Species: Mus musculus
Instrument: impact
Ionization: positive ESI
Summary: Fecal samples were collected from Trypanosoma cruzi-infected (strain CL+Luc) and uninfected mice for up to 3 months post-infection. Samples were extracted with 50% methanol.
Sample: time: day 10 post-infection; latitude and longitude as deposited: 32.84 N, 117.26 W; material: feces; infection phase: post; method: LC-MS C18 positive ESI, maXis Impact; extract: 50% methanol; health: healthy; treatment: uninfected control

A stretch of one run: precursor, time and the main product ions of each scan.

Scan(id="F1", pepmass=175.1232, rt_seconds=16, mz=[70.0716, 96.0506, 98.0656, 113.0758, 116.0745, 130.1014, 158.0968, 175.1232], RelativeIntensity=[1.00, 0.03, 0.03, 0.13, 0.11, 0.20, 0.04, 0.03])

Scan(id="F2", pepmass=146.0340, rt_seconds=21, mz=[82.0722, 84.0495, 84.0864, 84.9649, 87.0491, 88.9964, 102.0957, 144.1063], RelativeIntensity=[0.04, 0.25, 1.00, 0.11, 0.04, 0.04, 0.04, 0.11])

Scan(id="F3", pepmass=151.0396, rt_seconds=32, mz=[68.9889, 82.0204, 86.9982, 96.9924, 100.0305, 105.0085, 106.0088, 110.0132, 110.0388, 118.0382, 123.0188, 128.0232, 129.0229, 146.0317], RelativeIntensity=[0.31, 0.12, 1.00, 0.23, 0.19, 0.69, 0.11, 0.19, 0.13, 0.12, 0.39, 0.42, 0.12, 0.14])

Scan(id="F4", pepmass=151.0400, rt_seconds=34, mz=[68.9882, 82.0208, 86.9983, 96.9926, 100.0297, 105.0084, 106.0087, 110.0132, 118.0414, 123.0168, 123.0810, 128.0237, 135.0332, 146.0345], RelativeIntensity=[0.28, 0.15, 0.77, 0.18, 0.26, 1.00, 0.09, 0.21, 0.13, 0.20, 0.07, 0.29, 0.11, 0.21])

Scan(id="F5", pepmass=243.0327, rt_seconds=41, mz=[116.0548, 134.0647, 144.0482, 162.0595, 163.0636, 172.0120, 185.0465, 190.0203, 199.0438, 208.0326, 218.0161, 226.0420, 236.0268, 238.0058], RelativeIntensity=[0.10, 0.27, 0.11, 1.00, 0.08, 0.09, 0.07, 0.21, 0.07, 0.24, 0.07, 0.15, 0.10, 0.10])

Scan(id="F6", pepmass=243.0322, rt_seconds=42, mz=[116.0531, 134.0639, 144.0488, 162.0591, 163.0639, 172.0123, 185.0449, 190.0220, 207.0249, 208.0322, 218.0165, 226.0410, 236.0264, 238.0085], RelativeIntensity=[0.08, 0.17, 0.09, 1.00, 0.13, 0.10, 0.07, 0.13, 0.06, 0.24, 0.07, 0.19, 0.10, 0.08])

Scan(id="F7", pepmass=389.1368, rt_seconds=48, mz=[120.0855, 121.0887, 131.0539, 149.0650, 162.0586, 166.0905, 167.0927], RelativeIntensity=[1.00, 0.12, 0.05, 0.06, 0.10, 0.63, 0.07])

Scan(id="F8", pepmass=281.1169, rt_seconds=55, mz=[84.0850, 103.0596, 107.0546, 110.0768, 120.0856, 121.0873, 129.1091, 136.0804, 147.1152, 151.1266, 235.1838, 236.1871], RelativeIntensity=[0.06, 0.05, 0.04, 0.06, 1.00, 0.08, 0.05, 0.08, 0.03, 0.11, 0.13, 0.06])

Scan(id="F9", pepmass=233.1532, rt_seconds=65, mz=[74.0656, 84.0869, 86.1019, 98.9827, 120.0865, 130.0922, 132.1064, 137.0287, 146.0649, 158.9324, 198.9337, 203.9443, 208.9267, 216.9442], RelativeIntensity=[1.00, 0.26, 0.91, 0.21, 0.25, 0.20, 0.20, 0.22, 0.39, 0.22, 0.68, 0.22, 0.16, 0.64])

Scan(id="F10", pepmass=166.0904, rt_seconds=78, mz=[79.0597, 84.9648, 91.0605, 102.9744, 103.0593, 105.0501, 116.0530, 117.0625, 120.0851, 121.0884, 128.0540, 142.9888, 145.0571, 146.0627], RelativeIntensity=[0.07, 0.38, 0.11, 0.06, 0.85, 0.17, 0.08, 0.15, 1.00, 0.08, 0.10, 0.09, 0.14, 0.12])

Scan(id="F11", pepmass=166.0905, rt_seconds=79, mz=[84.9651, 91.0600, 93.0748, 102.9748, 103.0598, 105.0491, 116.0544, 117.0614, 120.0857, 121.0872, 128.0535, 133.9843, 142.9897, 146.0643], RelativeIntensity=[0.45, 0.06, 0.05, 0.04, 0.77, 0.16, 0.06, 0.09, 1.00, 0.04, 0.07, 0.12, 0.06, 0.06])

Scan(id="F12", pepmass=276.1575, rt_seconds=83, mz=[84.0865, 84.9651, 132.1067, 143.1216, 169.9371, 198.9333, 213.9236, 216.9449, 230.9318, 234.9549, 235.9542, 236.9531, 252.9658], RelativeIntensity=[0.03, 0.04, 0.06, 0.07, 0.04, 0.11, 0.05, 0.23, 0.03, 1.00, 0.13, 0.07, 0.31])

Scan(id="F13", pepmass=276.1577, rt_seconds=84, mz=[86.1021, 132.1050, 143.1223, 189.1261, 198.9357, 213.9213, 216.9441, 234.9543, 235.9557, 236.9515, 252.9649, 253.9654], RelativeIntensity=[0.08, 0.03, 0.08, 0.03, 0.15, 0.04, 0.14, 1.00, 0.08, 0.07, 0.30, 0.03])

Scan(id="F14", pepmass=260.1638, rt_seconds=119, mz=[84.0503, 86.1015, 132.1062, 143.1220, 194.9996, 198.9329, 212.9230, 213.0145, 216.9447, 230.9323, 231.0205, 234.9548, 236.9530, 252.9640], RelativeIntensity=[0.10, 0.28, 0.32, 0.33, 0.14, 0.15, 0.13, 0.13, 0.21, 0.14, 0.23, 1.00, 0.13, 0.25])

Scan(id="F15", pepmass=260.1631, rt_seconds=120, mz=[86.1024, 120.0846, 132.1059, 143.1217, 198.9326, 212.9259, 213.0126, 216.9439, 230.9342, 231.0213, 234.9549, 236.9495, 248.9469, 252.9639], RelativeIntensity=[0.42, 0.14, 0.33, 0.16, 0.18, 0.14, 0.21, 0.30, 0.14, 0.20, 1.00, 0.21, 0.21, 0.28])

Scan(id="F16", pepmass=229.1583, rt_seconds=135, mz=[69.0775, 70.0707, 72.0872, 84.0873, 86.1030, 87.1047, 110.0768, 116.0755, 117.0801, 130.0921, 174.9873, 185.9734, 200.9496], RelativeIntensity=[0.05, 0.35, 0.05, 0.08, 0.60, 0.04, 0.04, 1.00, 0.04, 0.04, 0.06, 0.04, 0.08])

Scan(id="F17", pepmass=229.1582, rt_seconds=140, mz=[70.0708, 72.0871, 86.1017, 87.1067, 98.0647, 116.0752, 117.0817, 123.0468, 130.0898, 149.0621, 191.9438, 200.9542], RelativeIntensity=[0.29, 0.22, 0.71, 0.04, 0.04, 1.00, 0.04, 0.04, 0.04, 0.04, 0.04, 0.07])

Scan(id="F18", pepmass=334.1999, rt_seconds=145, mz=[74.0666, 86.1012, 102.0593, 107.0554, 112.0804, 130.0906, 132.1068, 136.0811, 157.1030, 173.0967, 175.1124, 203.1060, 233.1529, 243.1389], RelativeIntensity=[0.14, 0.15, 0.22, 0.14, 0.21, 1.00, 0.27, 0.13, 0.12, 0.21, 0.28, 0.15, 0.16, 0.11])

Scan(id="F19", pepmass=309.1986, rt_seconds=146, mz=[84.0864, 86.1021, 107.0550, 137.1122, 138.1142, 220.1851, 221.1690, 222.1718, 222.1994, 262.1963, 264.2107, 265.2144, 266.1901, 267.1940], RelativeIntensity=[0.07, 0.06, 0.07, 1.00, 0.09, 0.12, 0.49, 0.06, 0.06, 0.18, 0.60, 0.12, 0.30, 0.06])

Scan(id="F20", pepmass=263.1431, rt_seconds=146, mz=[70.0714, 107.0552, 110.0756, 120.0877, 133.0275, 137.0641, 145.0824, 170.0632, 177.0587, 188.0743, 197.0435, 234.9557, 239.0312, 244.9388], RelativeIntensity=[0.15, 0.24, 0.12, 0.19, 0.09, 1.00, 0.09, 0.61, 0.10, 0.16, 0.18, 0.16, 0.10, 0.15])

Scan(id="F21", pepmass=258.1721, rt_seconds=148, mz=[70.0721, 72.0873, 84.0487, 86.1018, 110.0766, 116.0746, 138.0957, 158.0968, 175.1225, 182.1331, 183.1165, 198.9366, 234.9547, 252.9636], RelativeIntensity=[0.22, 0.27, 0.32, 0.78, 0.22, 0.32, 0.48, 0.36, 0.56, 0.22, 0.81, 0.22, 1.00, 0.38])

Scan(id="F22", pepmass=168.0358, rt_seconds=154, mz=[84.9649, 95.0571, 102.9749, 103.0476, 104.0542, 105.0507, 107.0533, 120.0854, 120.9853, 122.0268, 132.0483, 133.0574, 160.0428, 161.0495], RelativeIntensity=[1.00, 0.07, 0.22, 0.06, 0.49, 0.06, 0.05, 0.05, 0.08, 0.05, 0.16, 0.08, 0.34, 0.10])

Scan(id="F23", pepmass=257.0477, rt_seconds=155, mz=[86.1023, 110.0759, 132.0489, 133.0570, 160.0438, 161.0512, 162.0582, 176.0736, 178.0528, 188.0377, 219.9962, 234.9530, 238.0048, 252.0211], RelativeIntensity=[0.20, 0.19, 0.20, 0.21, 0.40, 0.63, 0.18, 0.18, 0.60, 1.00, 0.45, 0.45, 0.52, 0.28])

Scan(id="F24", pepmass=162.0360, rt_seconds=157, mz=[89.0440, 92.0551, 104.0548, 105.0597, 107.0539, 116.0541, 117.0384, 117.0603, 119.0254, 133.0573, 134.0644, 144.0492, 145.0557, 146.0635], RelativeIntensity=[0.36, 0.05, 0.05, 0.05, 0.14, 1.00, 0.05, 0.17, 0.05, 0.10, 0.32, 0.65, 0.14, 0.08])

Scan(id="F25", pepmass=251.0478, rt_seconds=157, mz=[110.0733, 134.0652, 144.0481, 146.0660, 162.0594, 163.0618, 164.0659, 192.0330, 210.0450, 211.0486, 214.0399, 226.0458, 234.9546, 238.0427], RelativeIntensity=[0.09, 0.14, 0.12, 0.07, 1.00, 0.36, 0.14, 0.07, 0.11, 0.08, 0.09, 0.10, 0.26, 0.11])

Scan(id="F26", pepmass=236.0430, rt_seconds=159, mz=[116.0555, 133.0565, 134.0638, 144.0487, 161.0518, 162.0594, 163.0612, 176.0746, 178.0531, 192.0361, 202.0209, 210.0480, 220.0321, 228.0568], RelativeIntensity=[0.09, 0.18, 0.14, 0.19, 0.26, 1.00, 0.07, 0.06, 0.17, 0.09, 0.07, 0.16, 0.09, 0.06])

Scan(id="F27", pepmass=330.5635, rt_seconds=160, mz=[162.0592, 163.0625, 190.0540, 202.0211, 210.0472, 220.0318, 228.0577, 238.0418, 246.0110, 254.0370, 256.0522, 264.0211, 282.0316, 300.0422], RelativeIntensity=[1.00, 0.10, 0.05, 0.07, 0.08, 0.10, 0.06, 0.13, 0.07, 0.07, 0.13, 0.18, 0.39, 0.06])

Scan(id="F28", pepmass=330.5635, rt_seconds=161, mz=[162.0592, 163.0628, 190.0535, 202.0213, 210.0477, 220.0314, 228.0584, 238.0416, 246.0098, 254.0363, 256.0524, 264.0211, 282.0314, 300.0423], RelativeIntensity=[1.00, 0.10, 0.05, 0.08, 0.08, 0.11, 0.05, 0.13, 0.06, 0.07, 0.14, 0.17, 0.38, 0.05])

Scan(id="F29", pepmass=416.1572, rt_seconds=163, mz=[85.0329, 99.0492, 103.0439, 109.0341, 110.0648, 127.0433, 134.0638, 145.0544, 152.0749, 162.0589, 163.0630, 190.0533, 200.0737, 208.0647], RelativeIntensity=[0.04, 0.06, 0.07, 0.05, 0.14, 0.19, 0.05, 0.07, 0.06, 1.00, 0.10, 0.17, 0.05, 0.32])

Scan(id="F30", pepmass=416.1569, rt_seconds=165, mz=[70.0723, 86.1015, 103.0440, 110.0643, 127.0443, 129.1072, 162.0587, 163.0619, 190.0535, 208.0646, 229.1569, 245.1170, 264.0215, 282.0274], RelativeIntensity=[0.09, 0.07, 0.13, 0.23, 0.20, 0.07, 1.00, 0.12, 0.24, 0.37, 0.16, 0.09, 0.09, 0.10])

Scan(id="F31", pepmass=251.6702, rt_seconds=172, mz=[70.0713, 84.0867, 86.1019, 110.0762, 120.0857, 129.1055, 130.0918, 158.0971, 166.1013, 174.9910, 175.1258, 216.9475, 234.9547, 249.1620], RelativeIntensity=[0.14, 0.19, 0.40, 0.51, 0.21, 0.12, 0.17, 0.15, 0.28, 0.13, 0.26, 0.13, 1.00, 0.38])

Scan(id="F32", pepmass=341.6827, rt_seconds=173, mz=[70.0715, 72.0862, 86.1017, 102.0608, 110.0757, 116.0755, 130.0904, 136.0802, 141.1080, 162.0596, 163.0645, 178.0539, 306.1245, 324.1325], RelativeIntensity=[0.10, 0.09, 0.37, 0.10, 1.00, 0.11, 0.11, 0.12, 0.11, 0.51, 0.10, 0.72, 0.13, 0.15])

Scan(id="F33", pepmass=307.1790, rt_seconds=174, mz=[70.0713, 82.0709, 84.0496, 86.1008, 110.0763, 112.0915, 128.0749, 137.0637, 170.0995, 175.1230, 203.0356, 221.0488, 264.2085, 307.1790], RelativeIntensity=[1.00, 0.08, 0.09, 0.15, 0.24, 0.70, 0.20, 0.29, 0.16, 0.11, 0.12, 0.13, 0.08, 0.19])

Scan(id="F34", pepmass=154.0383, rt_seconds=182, mz=[102.0511, 103.0444, 104.0529, 117.0612, 128.0542, 129.0616, 130.0688, 131.0696, 132.0502, 133.0562, 143.0325, 144.0469, 145.0558, 146.0639], RelativeIntensity=[0.17, 0.06, 0.13, 0.07, 0.91, 1.00, 0.27, 0.06, 0.43, 0.13, 0.10, 0.10, 0.11, 0.75])

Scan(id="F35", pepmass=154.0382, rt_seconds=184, mz=[102.0511, 104.0549, 117.0615, 118.0714, 128.0541, 129.0613, 130.0684, 132.0480, 133.0557, 134.0254, 143.0320, 144.0487, 145.0547, 146.0637], RelativeIntensity=[0.06, 0.10, 0.07, 0.05, 0.65, 1.00, 0.27, 0.44, 0.11, 0.08, 0.07, 0.09, 0.12, 0.52])

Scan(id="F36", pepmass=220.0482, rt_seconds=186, mz=[84.0860, 107.0531, 117.0624, 118.0698, 128.0539, 129.0606, 132.0483, 145.0564, 146.0645, 147.0666, 156.0594, 162.0584, 192.0391, 202.0208], RelativeIntensity=[0.10, 0.13, 0.15, 0.09, 0.40, 0.20, 0.18, 0.10, 1.00, 0.09, 0.13, 0.19, 0.10, 0.41])

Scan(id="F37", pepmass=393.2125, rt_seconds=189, mz=[72.0868, 86.1011, 120.0853, 129.1069, 136.0802, 147.1183, 159.0964, 185.1689, 216.0919, 230.1060, 240.0904, 279.1379, 300.1126, 393.2122], RelativeIntensity=[0.03, 0.06, 0.05, 0.02, 0.04, 0.03, 0.02, 0.04, 0.10, 0.02, 0.04, 0.04, 0.05, 1.00])

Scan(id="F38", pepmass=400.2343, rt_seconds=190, mz=[70.0716, 72.0873, 84.0861, 86.1018, 110.0754, 120.0841, 129.1063, 136.0811, 143.1234, 169.1360, 187.1127, 201.1273, 215.1423, 240.1389], RelativeIntensity=[0.17, 0.27, 0.23, 0.44, 0.20, 0.17, 1.00, 0.11, 0.18, 0.13, 0.11, 0.63, 0.72, 0.34])

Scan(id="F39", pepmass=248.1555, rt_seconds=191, mz=[84.0861, 91.0596, 107.0541, 112.1169, 113.0757, 119.0540, 120.0611, 131.0535, 155.1224, 179.0896, 182.0765, 210.0712, 225.0945, 226.0975], RelativeIntensity=[0.15, 0.10, 0.13, 0.20, 0.10, 0.07, 0.10, 0.10, 0.60, 0.06, 0.07, 0.17, 1.00, 0.15])

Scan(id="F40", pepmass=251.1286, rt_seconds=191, mz=[84.0866, 91.0595, 107.0539, 112.1164, 113.0759, 120.0605, 131.0553, 155.1222, 156.1247, 210.0709, 211.0753, 225.0943, 226.0972, 227.1007], RelativeIntensity=[0.25, 0.14, 0.43, 0.34, 0.15, 0.13, 0.22, 0.73, 0.36, 0.17, 0.21, 1.00, 0.92, 0.14])

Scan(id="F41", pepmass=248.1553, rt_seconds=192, mz=[84.0861, 91.0596, 107.0538, 112.1167, 113.0755, 119.0537, 120.0618, 131.0536, 155.1221, 179.0896, 182.0758, 210.0710, 225.0943, 226.0975], RelativeIntensity=[0.14, 0.11, 0.12, 0.23, 0.13, 0.08, 0.10, 0.11, 0.64, 0.07, 0.08, 0.16, 1.00, 0.14])

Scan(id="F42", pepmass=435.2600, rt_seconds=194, mz=[70.0711, 72.0871, 86.1021, 120.0851, 129.1061, 149.0640, 185.1681, 199.1108, 204.1391, 223.0319, 227.1058, 241.0420, 267.0928, 285.1048], RelativeIntensity=[0.37, 0.37, 0.86, 0.65, 0.34, 0.33, 1.00, 0.80, 0.43, 0.43, 0.62, 0.51, 0.33, 0.69])

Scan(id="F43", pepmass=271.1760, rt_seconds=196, mz=[84.0864, 107.0538, 112.1170, 113.0750, 121.0693, 135.0482, 150.0716, 155.1221, 163.0793, 165.0950, 191.0743, 206.1213, 223.0314, 241.0402], RelativeIntensity=[0.20, 1.00, 0.43, 0.10, 0.18, 0.17, 0.50, 0.51, 0.21, 0.17, 0.40, 0.10, 0.12, 0.13])

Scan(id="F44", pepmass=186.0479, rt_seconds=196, mz=[77.0432, 91.0584, 93.0750, 95.0532, 103.0584, 105.0498, 107.0541, 121.0694, 122.0716, 133.0000, 151.0108, 159.0160, 169.0228, 174.9911], RelativeIntensity=[0.09, 0.15, 0.12, 0.19, 0.30, 0.28, 1.00, 0.91, 0.11, 0.26, 0.20, 0.11, 0.21, 0.14])

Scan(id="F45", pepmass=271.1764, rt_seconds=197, mz=[84.0864, 107.0542, 112.1169, 113.0761, 121.0693, 135.0489, 150.0720, 151.0778, 155.1226, 163.0806, 165.0957, 191.0737, 206.1210, 223.0317], RelativeIntensity=[0.21, 1.00, 0.35, 0.15, 0.13, 0.19, 0.55, 0.08, 0.47, 0.16, 0.23, 0.35, 0.14, 0.08])

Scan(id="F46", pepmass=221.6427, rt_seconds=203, mz=[100.0813, 105.0493, 107.0540, 108.0572, 116.0542, 121.0690, 134.0645, 144.0481, 148.0443, 162.0592, 163.0625, 206.1215], RelativeIntensity=[0.03, 0.03, 1.00, 0.06, 0.05, 0.03, 0.07, 0.11, 0.04, 0.55, 0.06, 0.20])

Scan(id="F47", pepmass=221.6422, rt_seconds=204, mz=[107.0539, 108.0574, 116.0536, 134.0639, 144.0480, 162.0588, 163.0616, 206.1214], RelativeIntensity=[1.00, 0.06, 0.04, 0.07, 0.08, 0.43, 0.04, 0.18])

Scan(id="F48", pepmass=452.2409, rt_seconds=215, mz=[70.0723, 86.1022, 100.0811, 110.0761, 120.0852, 136.0805, 146.0857, 147.0882, 156.0697, 187.1460, 213.1641, 239.1796, 241.1596, 259.1688], RelativeIntensity=[0.06, 0.19, 0.34, 0.06, 0.14, 0.05, 1.00, 0.09, 0.11, 0.04, 0.06, 0.07, 0.07, 0.19])

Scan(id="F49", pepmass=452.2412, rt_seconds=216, mz=[86.1013, 100.0804, 110.0758, 120.0857, 136.0798, 146.0850, 156.0716, 159.0959, 213.1631, 239.1784, 241.1598, 245.1067, 259.1674, 347.1250], RelativeIntensity=[0.19, 0.47, 0.13, 0.21, 0.15, 1.00, 0.13, 0.06, 0.10, 0.13, 0.09, 0.06, 0.18, 0.11])

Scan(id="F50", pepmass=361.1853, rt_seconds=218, mz=[86.1015, 87.1071, 91.0593, 110.0742, 120.0850, 130.0920, 137.0642, 158.0876, 159.0943, 231.0835, 289.1016, 289.1653, 290.1689, 361.1854], RelativeIntensity=[0.11, 0.03, 0.04, 0.04, 0.07, 0.03, 0.07, 0.04, 0.03, 0.03, 0.03, 1.00, 0.09, 0.71])

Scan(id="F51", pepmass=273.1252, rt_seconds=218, mz=[84.0866, 107.0534, 110.0747, 112.1174, 162.0591, 163.0625, 184.0108, 191.0729, 198.9325, 201.0609, 216.9413, 234.9546, 252.9666, 273.1232], RelativeIntensity=[0.18, 0.13, 0.07, 0.07, 1.00, 0.07, 0.05, 0.06, 0.06, 0.05, 0.07, 0.34, 0.09, 0.13])

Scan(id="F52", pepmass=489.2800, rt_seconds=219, mz=[86.1024, 116.0759, 120.0855, 136.0814, 145.0653, 171.1530, 180.1057, 199.1485, 200.1513, 227.1425, 228.1438, 233.1665, 263.1425, 345.1457], RelativeIntensity=[0.76, 0.39, 0.72, 0.24, 0.89, 0.22, 0.26, 1.00, 0.25, 0.37, 0.20, 0.20, 0.38, 0.20])

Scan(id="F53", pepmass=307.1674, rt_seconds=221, mz=[110.0764, 120.0857, 124.0811, 126.0958, 136.0798, 137.0848, 138.0953, 139.0996, 152.0729, 162.0574, 164.0746, 165.0788, 166.0915, 182.0838], RelativeIntensity=[0.05, 0.10, 0.13, 0.07, 0.68, 0.06, 0.48, 0.08, 0.10, 0.05, 1.00, 0.07, 0.12, 0.04])

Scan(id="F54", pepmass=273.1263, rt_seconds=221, mz=[84.0866, 95.0912, 107.0562, 110.0755, 130.0684, 134.0637, 135.0474, 155.0855, 162.0597, 163.0628, 170.0639, 234.9547, 235.9580, 252.9652], RelativeIntensity=[0.25, 0.07, 0.13, 0.09, 0.12, 0.09, 0.10, 0.09, 1.00, 0.10, 0.08, 0.54, 0.09, 0.12])

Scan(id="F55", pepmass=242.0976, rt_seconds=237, mz=[94.0467, 122.0409, 137.0640, 138.0671, 150.0725, 160.9953, 179.0056, 197.0160, 198.0211, 211.0314, 211.0797, 215.0267, 229.0899, 242.0983], RelativeIntensity=[0.07, 0.17, 1.00, 0.09, 0.08, 0.24, 0.36, 0.41, 0.06, 0.05, 0.09, 0.24, 0.11, 0.05])

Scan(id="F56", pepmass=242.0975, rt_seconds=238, mz=[94.0461, 122.0407, 137.0641, 138.0685, 150.0708, 160.9953, 179.0064, 187.0791, 197.0165, 205.0897, 211.0779, 215.0257, 229.0898, 242.0978], RelativeIntensity=[0.07, 0.19, 1.00, 0.07, 0.06, 0.20, 0.38, 0.06, 0.43, 0.05, 0.07, 0.32, 0.14, 0.07])

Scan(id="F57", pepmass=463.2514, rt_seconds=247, mz=[86.1013, 110.0757, 120.0858, 133.0369, 137.0650, 150.0623, 156.0815, 192.1059, 282.1914, 344.1756, 383.1180, 391.2323, 392.2340, 463.2510], RelativeIntensity=[0.11, 0.29, 0.08, 0.15, 0.08, 0.21, 0.31, 0.08, 0.10, 0.12, 0.07, 1.00, 0.19, 0.96])

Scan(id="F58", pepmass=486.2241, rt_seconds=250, mz=[86.1016, 110.0758, 116.0759, 120.0858, 138.0957, 156.0815, 168.0699, 233.1691, 261.1637, 263.1438, 345.1458, 349.1442, 438.2988, 484.3041], RelativeIntensity=[0.21, 0.20, 0.12, 0.34, 0.12, 0.43, 0.13, 0.56, 0.25, 0.21, 0.33, 0.22, 0.17, 1.00])

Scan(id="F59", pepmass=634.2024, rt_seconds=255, mz=[345.1458, 534.2214, 535.2227, 536.2361, 537.2383, 538.2363, 552.2295, 554.2448], RelativeIntensity=[0.07, 0.13, 0.04, 1.00, 0.32, 0.09, 0.03, 0.08])

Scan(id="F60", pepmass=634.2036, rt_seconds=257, mz=[345.1461, 518.2234, 534.2206, 535.2244, 536.2357, 537.2387, 538.2378, 554.2433, 555.2488], RelativeIntensity=[0.08, 0.03, 0.14, 0.03, 1.00, 0.31, 0.08, 0.09, 0.03])
